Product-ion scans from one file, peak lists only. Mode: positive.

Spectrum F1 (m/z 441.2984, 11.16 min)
(441.2984,100)
(441.3549,59)

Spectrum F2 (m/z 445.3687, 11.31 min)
(445.3690,100)

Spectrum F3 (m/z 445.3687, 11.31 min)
(445.1698,100)
(445.3689,71)

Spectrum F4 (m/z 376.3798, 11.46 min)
(376.3799,100)

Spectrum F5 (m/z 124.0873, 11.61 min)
(124.0875,100)
(83.0606,13)

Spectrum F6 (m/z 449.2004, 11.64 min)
(449.2070,100)

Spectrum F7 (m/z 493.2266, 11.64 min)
(493.2276,100)

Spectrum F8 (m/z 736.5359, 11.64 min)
(736.5362,100)

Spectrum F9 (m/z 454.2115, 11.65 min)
(454.2119,100)

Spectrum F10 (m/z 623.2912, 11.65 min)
(623.2928,100)

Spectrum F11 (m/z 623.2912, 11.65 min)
(623.2934,100)

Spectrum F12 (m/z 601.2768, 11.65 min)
(601.2727,100)

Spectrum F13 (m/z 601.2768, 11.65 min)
(601.2797,100)
(226.9549,2)
(270.9888,1)

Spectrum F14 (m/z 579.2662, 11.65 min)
(579.2787,100)

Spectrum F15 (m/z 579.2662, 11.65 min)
(579.2682,100)
(353.2699,5)

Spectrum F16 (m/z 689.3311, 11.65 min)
(689.3317,100)

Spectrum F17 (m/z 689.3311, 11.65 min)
(689.3337,100)
(621.2753,2)

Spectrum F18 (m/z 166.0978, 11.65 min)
(124.0880,100)
(166.0996,13)
(83.0606,8)

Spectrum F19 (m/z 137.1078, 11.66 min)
(137.1100,100)
(80.0501,2)
(81.0575,1)
(96.0830,1)

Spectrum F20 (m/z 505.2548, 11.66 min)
(505.2544,100)

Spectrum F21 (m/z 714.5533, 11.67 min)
(714.5538,100)

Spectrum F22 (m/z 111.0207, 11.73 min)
(57.9354,100)
(84.0003,33)
(98.0036,14)
(98.9627,13)
(83.9385,5)

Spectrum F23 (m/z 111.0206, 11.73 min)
(54.0094,100)
(83.9975,80)
(85.9412,43)
(57.9352,34)
(98.0003,34)
(84.9950,33)
(98.9623,19)
(111.0207,18)
(87.9365,16)
(68.0122,15)
(59.9304,13)
(91.0087,12)
(98.9928,11)
(69.9944,10)
(100.9569,9)
(99.9688,8)
(78.9993,7)
(92.0062,6)

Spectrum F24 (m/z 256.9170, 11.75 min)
(256.9170,100)

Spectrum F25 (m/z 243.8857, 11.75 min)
(243.8858,100)

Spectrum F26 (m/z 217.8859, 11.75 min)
(135.9261,100)

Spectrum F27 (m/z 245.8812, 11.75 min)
(243.8853,100)
(245.8810,44)

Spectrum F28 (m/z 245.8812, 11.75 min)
(204.8642,100)
(232.8646,65)

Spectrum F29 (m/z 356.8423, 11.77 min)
(115.9639,100)
(315.8160,56)
(74.9375,40)

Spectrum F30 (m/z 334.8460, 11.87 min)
(334.8458,100)
(332.8495,6)

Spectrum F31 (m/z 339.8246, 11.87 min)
(294.8279,100)

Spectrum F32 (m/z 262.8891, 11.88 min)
(262.8900,100)

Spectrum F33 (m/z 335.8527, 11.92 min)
(294.8307,100)
(242.8691,45)
(162.9005,27)

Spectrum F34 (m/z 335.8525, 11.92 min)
(54.0094,100)
(122.9642,24)
(82.9973,21)
(141.9588,21)
(335.8526,20)
(68.0120,14)
(235.9135,9)
(81.9376,8)
(55.9346,8)
(68.9941,8)
(109.9437,8)
(240.9068,7)
(124.0870,5)
(80.0496,5)
(137.1075,5)
